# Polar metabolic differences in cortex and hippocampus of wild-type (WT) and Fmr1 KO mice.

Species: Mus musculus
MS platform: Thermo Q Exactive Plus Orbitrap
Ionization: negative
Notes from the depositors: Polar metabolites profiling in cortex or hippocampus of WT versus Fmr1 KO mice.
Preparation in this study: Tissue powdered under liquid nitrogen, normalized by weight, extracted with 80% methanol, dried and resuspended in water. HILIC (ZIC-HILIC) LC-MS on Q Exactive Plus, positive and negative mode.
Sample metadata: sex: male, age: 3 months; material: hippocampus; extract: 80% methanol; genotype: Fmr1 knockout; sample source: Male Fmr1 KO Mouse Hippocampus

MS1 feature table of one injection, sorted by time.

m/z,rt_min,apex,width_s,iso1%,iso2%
145.050,9.24,5.8e4,24,-,-
127.075,9.24,4.9e4,53,-,-
511.037,9.24,3.6e4,13,-,-
382.996,9.24,3.4e4,19,-,-
228.957,9.24,1.6e5,15,-,-
647.065,9.24,1.5e5,13,22,-
380.945,9.24,8.0e4,14,-,-
615.146,9.24,7.2e4,23,-,-
275.108,9.24,5.0e4,19,-,-
466.982,9.24,4.3e4,10,-,-
121.028,9.26,3.0e5,13,-,-
345.023,9.26,1.2e5,19,-,-
74.992,9.26,1.1e5,11,-,-
170.996,9.26,8.2e4,17,-,-
478.984,9.26,4.9e4,14,-,-
174.055,9.26,4.1e4,10,-,-
89.020,9.26,3.7e4,6,-,-
280.023,9.26,3.6e4,18,-,-
444.103,9.26,3.5e4,14,-,-
402.991,9.26,3.3e4,14,-,-
100.039,9.26,3.3e4,22,-,-
398.955,9.27,1.7e5,12,11,13
460.086,9.27,1.3e5,20,29,-
461.047,9.27,5.1e4,13,-,-
478.049,9.27,3.0e4,12,-,-
628.057,9.29,8.2e4,17,27,-
169.993,9.29,7.9e4,26,-,-
328.981,9.29,6.4e4,12,-,-
230.114,9.29,5.0e4,13,-,-
449.070,9.29,4.7e4,19,-,-
402.923,9.29,4.4e4,14,15,-
174.034,9.31,9.8e4,9,-,-
154.946,9.31,5.7e4,26,-,-
137.060,9.31,4.4e4,26,-,-
515.056,9.31,3.5e4,20,-,-
295.020,9.32,3.8e4,11,-,-
344.039,9.34,2.6e5,19,-,-
280.104,9.34,1.3e5,17,-,-
251.003,9.34,7.6e4,10,-,-
382.551,9.34,6.7e4,10,-,-
477.078,9.34,5.6e4,12,-,-
198.954,9.34,4.3e4,17,-,-
295.031,9.34,3.7e4,10,-,-
199.133,9.34,2.9e4,20,-,-
671.076,9.34,3.2e4,14,20,-
99.007,9.36,2.3e5,17,-,-
103.039,9.36,1.4e5,19,-,-
74.992,9.36,1.2e5,17,-,-
172.957,9.36,9.5e4,25,-,-
77.968,9.36,6.1e4,42,-,-
242.078,9.36,4.5e4,19,-,-
145.086,9.36,4.5e4,27,-,-
177.040,9.36,4.4e4,19,-,-
100.984,9.36,3.7e4,17,-,-
122.032,9.36,3.5e4,22,-,-
81.044,9.36,3.0e4,6,-,-
476.075,9.36,2.2e5,22,-,-
190.017,9.38,6.7e4,29,-,-
153.091,9.38,6.2e4,32,-,-
203.067,9.38,5.4e4,17,-,-
317.028,9.38,4.9e4,10,-,-
464.048,9.38,4.8e4,10,-,-
110.023,9.38,3.7e4,13,-,-
360.016,9.38,3.6e4,14,-,-
643.118,9.38,3.3e4,20,-,-
155.107,9.38,3.3e4,12,-,-
510.041,9.38,3.2e4,9,-,-
233.078,9.39,1.2e5,15,-,-
85.028,9.41,1.8e5,30,-,-
149.033,9.41,4.8e4,19,-,-
331.992,9.41,4.3e4,7,-,-
340.995,9.41,3.9e4,16,-,-
164.115,9.41,3.4e4,23,-,-
229.083,9.41,7.3e4,13,16,-
243.027,9.43,2.0e5,22,8,-
217.989,9.43,1.1e5,13,-,-
260.089,9.43,8.1e4,16,-,-
161.993,9.43,7.6e4,16,-,-
171.040,9.43,5.5e4,20,-,-
140.004,9.43,5.0e4,9,-,-
276.128,9.43,4.2e4,12,-,-
369.022,9.43,3.7e4,14,-,-
463.114,9.43,3.7e4,25,-,-
445.123,9.43,3.1e4,10,-,-
258.038,9.44,1.6e5,17,-,-
517.038,9.44,1.4e5,13,15,-
303.013,9.44,9.9e4,8,-,-
485.102,9.44,8.1e4,19,20,-
488.059,9.44,8.0e4,10,18,-
325.078,9.44,3.3e4,19,-,-
281.031,9.46,2.3e5,16,-,-
379.028,9.46,1.0e5,12,14,-
400.990,9.46,4.7e4,7,-,-
279.945,9.46,3.7e4,11,-,-
308.924,9.46,3.5e4,7,-,-
420.964,9.46,3.5e4,6,-,-
310.010,9.46,3.2e4,9,-,-
396.115,9.46,3.1e4,19,-,-
326.934,9.46,8.5e4,7,-,-
275.125,9.48,2.6e5,16,-,-
259.971,9.48,1.6e5,16,-,-
297.955,9.48,8.2e4,13,-,-
231.027,9.48,5.3e4,12,-,-
234.913,9.48,5.0e4,10,-,-
248.957,9.48,4.6e4,9,-,-
257.114,9.48,4.4e4,17,-,-
89.026,9.48,4.2e4,10,-,-
166.065,9.48,3.1e4,25,-,-
138.019,9.48,3.0e4,23,-,-
421.006,9.48,1.1e5,10,18,-
421.039,9.48,8.7e4,8,23,-
439.050,9.48,3.6e4,9,-,-
145.013,9.50,2.1e5,22,-,-
107.035,9.50,1.8e5,7,-,-
209.030,9.50,1.6e5,26,-,-
253.050,9.50,1.5e5,32,8,3
459.031,9.50,9.1e4,10,18,-
141.091,9.50,5.6e4,61,-,-
377.013,9.50,5.4e4,7,-,-
228.028,9.50,4.6e4,16,-,-
189.131,9.50,4.5e4,22,-,-
364.945,9.50,4.5e4,8,-,-
83.012,9.50,4.4e4,29,-,-
429.021,9.50,4.4e4,9,-,-
577.059,9.50,4.1e4,11,-,-
437.034,9.50,3.9e4,8,-,-
481.167,9.50,3.6e4,7,-,-
163.061,9.50,3.4e4,9,-,-
386.956,9.50,3.1e4,8,-,-
330.953,9.50,2.9e4,9,-,-
240.018,9.53,2.5e5,13,6,3
98.972,9.53,1.6e5,7,-,-
142.015,9.53,9.0e4,19,-,-
173.015,9.53,7.3e4,17,-,-
686.123,9.53,6.1e4,20,-,-
259.013,9.53,4.9e4,22,-,-
213.078,9.53,4.6e4,23,-,-
388.065,9.53,4.5e4,9,-,-
91.029,9.53,4.4e4,12,-,-
206.163,9.53,3.9e4,26,-,-
425.038,9.55,3.4e4,7,-,-
141.014,9.58,2.4e5,19,-,-
377.922,9.58,9.2e4,10,-,-
335.966,9.58,7.9e4,13,-,-
357.948,9.58,7.5e4,16,-,-
140.016,9.58,7.0e4,13,-,-
96.999,9.58,6.4e4,6,-,-
500.931,9.58,5.4e4,13,-,-
404.053,9.58,4.8e4,25,-,-
715.982,9.58,3.5e4,6,-,-
199.097,9.58,3.5e4,15,-,-
213.143,9.58,3.0e4,15,-,-
574.962,9.58,5.2e4,12,-,-
219.978,9.60,2.7e5,14,-,-
298.024,9.60,7.5e4,16,-,-
672.939,9.60,6.4e4,12,-,-
288.997,9.60,6.1e4,10,-,-
141.008,9.60,4.8e4,16,-,-
455.912,9.60,4.5e4,17,23,12
424.966,9.60,4.3e4,9,-,-
296.869,9.60,3.6e4,16,-,-
125.096,9.60,3.4e4,12,-,-
813.959,9.60,3.1e4,9,-,-
259.958,9.60,3.0e4,14,-,-
186.114,9.60,3.0e4,25,-,-
96.965,9.63,2.5e5,9,-,-
230.015,9.63,1.5e5,17,-,-
176.926,9.63,1.0e5,6,-,-
138.979,9.63,6.9e4,22,-,-
696.885,9.63,4.2e4,6,-,-
359.911,9.63,5.3e4,13,-,-
479.870,9.63,4.1e4,18,-,-
107.035,9.65,2.7e5,4,-,-
457.888,9.65,2.3e5,14,9,-
109.039,9.65,1.7e5,7,-,-
132.056,9.65,1.4e5,6,-,-
145.051,9.65,1.3e5,9,-,-
96.963,9.65,1.2e5,10,-,-
96.958,9.65,1.1e5,7,-,-
96.962,9.65,9.6e4,16,-,-
433.943,9.65,8.6e4,13,-,-
531.920,9.65,7.1e4,12,-,-
157.051,9.65,6.8e4,9,-,-
123.055,9.65,6.5e4,7,-,-
130.040,9.65,6.3e4,7,-,-
171.066,9.65,5.8e4,19,-,-
201.051,9.65,4.6e4,9,-,-
135.044,9.65,4.4e4,7,-,-
124.039,9.65,4.3e4,39,-,-
113.034,9.65,3.3e4,23,-,-
270.252,9.65,3.1e4,13,-,-
80.962,9.67,3.0e5,10,-,-
96.999,9.67,1.3e5,13,-,-
131.034,9.67,1.1e5,9,-,-
78.951,9.67,1.1e5,13,-,-
231.016,9.67,5.9e4,15,-,-
213.078,9.67,5.6e4,6,-,-
198.904,9.67,4.7e4,6,-,-
110.999,9.67,4.5e4,12,-,-
82.040,9.67,4.3e4,9,-,-
420.022,9.70,1.5e5,13,-,-
78.949,9.70,6.5e4,7,-,-
79.962,9.70,5.8e4,20,-,-
350.934,9.70,5.8e4,14,-,-
246.073,9.70,5.5e4,19,-,-
140.975,9.70,5.4e4,14,-,-
201.113,9.70,4.5e4,20,-,-
146.081,9.70,4.3e4,25,-,-
156.066,9.70,4.2e4,25,-,-
113.060,9.70,3.9e4,28,-,-
149.060,9.70,3.2e4,6,-,-
314.893,9.70,5.3e4,26,-,-
143.107,9.72,3.2e5,90,-,-
390.900,9.72,2.2e5,19,-,-
133.008,9.72,1.2e5,6,-,-
216.916,9.72,9.7e4,22,-,-
448.911,9.72,9.4e4,12,9,-
135.944,9.72,7.0e4,16,-,-
307.007,9.72,5.1e4,19,-,-
107.049,9.72,4.7e4,10,-,-
294.928,9.72,3.8e4,19,-,-
367.065,9.72,3.3e4,9,-,-
296.882,9.72,3.1e4,17,-,-
448.340,9.72,3.0e4,7,-,-
231.135,9.73,7.3e4,15,-,-
198.917,9.75,2.0e5,26,-,-
72.992,9.75,9.6e4,7,-,-
555.865,9.75,8.2e4,13,-,-
232.902,9.75,7.7e4,27,-,-
330.879,9.75,7.4e4,17,-,-
308.058,9.75,7.0e4,22,-,-
175.946,9.75,5.4e4,13,-,-
125.096,9.75,4.6e4,9,-,-
452.802,9.75,3.1e4,20,-,-
163.024,9.75,3.0e4,14,-,-
488.878,9.75,9.2e4,13,-,-
176.927,9.77,1.6e5,9,-,-
610.800,9.77,1.5e5,15,-,-
436.828,9.77,1.5e5,20,-,-
298.858,9.77,9.9e4,13,-,-
388.890,9.77,9.1e4,16,-,-
164.071,9.77,7.1e4,46,-,-
652.756,9.77,7.0e4,15,-,-
195.950,9.77,5.6e4,17,-,-
732.723,9.77,4.2e4,7,-,-
381.083,9.77,4.1e4,17,-,-
195.034,9.77,3.8e4,10,-,-
177.011,9.77,3.6e4,17,-,-
426.819,9.77,3.3e4,11,-,-
634.746,9.77,6.6e4,10,-,-
224.032,9.77,4.6e4,13,-,-
136.948,9.79,1.8e5,30,-,-
266.088,9.79,1.0e5,22,-,-
103.002,9.79,9.2e4,20,-,-
435.119,9.79,7.5e4,24,-,-
554.779,9.79,6.7e4,13,-,-
83.012,9.79,5.6e4,10,-,-
478.922,9.79,5.3e4,16,-,-
133.062,9.79,4.6e4,7,-,-
586.855,9.79,4.4e4,9,-,-
380.945,9.79,4.3e4,14,-,-
154.061,9.79,4.1e4,13,-,-
296.895,9.79,3.4e4,23,-,-
164.115,9.79,3.2e4,12,-,-
601.139,9.79,3.1e4,17,-,-
227.165,9.79,3.0e4,12,-,-
364.065,9.80,5.5e4,14,-,-
412.870,9.82,1.7e5,23,14,-
416.842,9.82,1.1e5,13,-,-
96.976,9.82,1.0e5,16,-,-
96.977,9.82,8.6e4,16,-,-
398.886,9.82,7.9e4,14,-,-
152.926,9.82,7.8e4,29,-,-
231.098,9.82,5.8e4,19,-,-
198.905,9.82,3.7e4,7,-,-
157.119,9.82,3.7e4,6,-,-
157.126,9.82,3.6e4,19,-,-
100.039,9.82,3.5e4,13,-,-
167.001,9.82,3.2e4,9,-,-
641.007,9.82,3.0e4,16,-,-
118.950,9.84,1.1e5,29,-,-
132.963,9.84,7.4e4,10,-,-
534.805,9.84,7.1e4,16,-,-
96.999,9.84,6.7e4,16,-,-
261.038,9.84,5.8e4,22,-,-
97.149,9.84,4.3e4,40,-,-
133.017,9.87,2.3e5,17,-,-
412.882,9.87,1.3e5,22,-,-
276.025,9.87,8.2e4,10,-,-
117.007,9.87,5.8e4,10,-,-
133.008,9.89,2.4e5,9,-,-
349.022,9.89,1.2e5,16,-,-
723.913,9.89,5.8e4,17,-,-
230.991,9.89,4.1e4,7,-,-
189.131,9.89,3.6e4,10,-,-
260.125,9.89,3.5e4,13,-,-
258.182,9.89,3.0e4,9,-,-
274.025,9.91,1.4e5,12,-,-
107.049,9.91,6.0e4,10,-,-
351.038,9.91,5.6e4,9,-,-
259.013,9.91,5.1e4,14,-,-
274.141,9.91,3.2e4,4,-,-
127.050,9.91,3.1e4,6,-,-
334.063,9.92,5.0e4,22,-,-
387.117,9.92,4.0e4,22,-,-
261.028,9.94,1.9e5,22,-,-
72.992,9.94,1.8e5,16,-,-
96.959,9.94,1.7e5,24,-,-
237.980,9.94,1.0e5,10,-,-
625.934,9.94,9.6e4,22,28,-
409.146,9.94,7.7e4,17,36,-
264.952,9.94,7.1e4,30,-,-
434.864,9.94,4.5e4,21,-,-
437.177,9.94,4.4e4,31,29,-
494.000,9.94,3.7e4,14,-,-
395.130,9.94,3.5e4,16,-,-
221.154,9.94,3.1e4,13,-,-
290.982,9.94,6.7e4,9,-,-
340.203,9.94,3.7e4,13,-,-
662.990,9.94,3.2e4,16,-,-
338.989,9.96,1.8e5,12,11,-
312.978,9.96,9.3e4,10,-,-
296.978,9.96,8.3e4,15,-,-
310.998,9.96,7.4e4,8,-,-
189.003,9.96,6.8e4,14,-,-
185.117,9.96,6.3e4,47,-,-
386.969,9.96,5.5e4,7,-,-
110.999,9.96,5.1e4,55,-,-
240.992,9.96,4.3e4,6,-,-
96.937,9.96,4.2e4,7,-,-
364.945,9.96,3.9e4,11,-,-
356.862,9.96,3.5e4,19,-,-
423.022,9.96,3.4e4,10,-,-
125.096,9.96,3.1e4,9,-,-
263.475,9.97,1.7e5,18,-,-
290.037,9.97,6.1e4,12,-,-
474.813,9.97,5.3e4,26,-,-
368.999,9.97,4.9e4,10,-,-
335.879,9.97,4.7e4,12,-,-
265.148,9.99,1.1e5,44,-,-
507.993,9.99,1.1e5,18,-,-
423.161,9.99,8.5e4,30,-,-
162.048,9.99,6.0e4,20,-,-
308.992,9.99,5.5e4,10,-,-
169.993,9.99,3.7e4,9,-,-
459.031,9.99,3.6e4,9,-,-
348.026,9.99,3.6e4,14,-,-
233.191,9.99,3.6e4,11,-,-
489.042,9.99,3.4e4,10,-,-
336.876,9.99,3.4e4,12,-,-
144.110,9.99,3.4e4,11,-,-
163.061,9.99,3.4e4,6,-,-
139.006,9.99,3.1e4,7,-,-
297.153,9.99,1.2e5,20,24,-
435.055,9.99,3.5e4,16,-,-
496.932,9.99,2.9e4,9,-,-
311.169,10.01,2.9e5,23,21,9
107.035,10.01,2.2e5,4,-,-
403.999,10.01,2.1e5,16,33,-
132.056,10.01,1.2e5,6,-,-
387.010,10.01,1.0e5,11,8,-
96.008,10.01,9.3e4,7,-,-
417.021,10.01,7.2e4,10,-,-
238.899,10.01,5.5e4,9,-,-
397.080,10.01,5.5e4,13,-,-
91.029,10.01,5.1e4,7,-,-
171.006,10.01,5.1e4,13,-,-
97.028,10.01,5.0e4,14,-,-
146.081,10.01,4.6e4,45,-,-
164.115,10.01,4.5e4,54,-,-
193.035,10.01,4.2e4,14,-,-
156.065,10.01,3.9e4,13,-,-
108.019,10.01,3.4e4,17,-,-
133.991,10.01,3.3e4,6,-,-
314.065,10.01,3.0e4,17,-,-
495.183,10.01,3.0e4,11,-,-
434.851,10.01,2.9e4,22,-,-
316.954,10.01,1.5e5,9,-,-
279.566,10.01,1.3e5,16,31,-
536.041,10.01,1.1e5,14,-,-
565.012,10.01,1.0e5,16,-,-
337.078,10.01,9.0e4,16,-,-
308.924,10.01,8.4e4,10,-,-
392.904,10.01,3.6e4,17,-,-
653.050,10.01,3.5e4,26,-,-
339.200,10.03,1.5e5,21,-,-
109.039,10.03,1.4e5,7,-,-
296.870,10.03,1.2e5,10,-,-
326.934,10.03,1.0e5,9,-,-
398.956,10.03,8.9e4,10,-,-
225.061,10.03,7.1e4,17,-,-
159.029,10.03,5.7e4,20,-,-
256.917,10.03,5.0e4,9,-,-
138.019,10.03,4.8e4,29,-,-
143.034,10.03,4.6e4,9,-,-
429.020,10.03,4.5e4,13,-,-
336.886,10.03,4.5e4,27,-,-
263.976,10.03,3.8e4,16,-,-
374.847,10.03,3.4e4,11,-,-
500.972,10.03,3.3e4,9,-,-
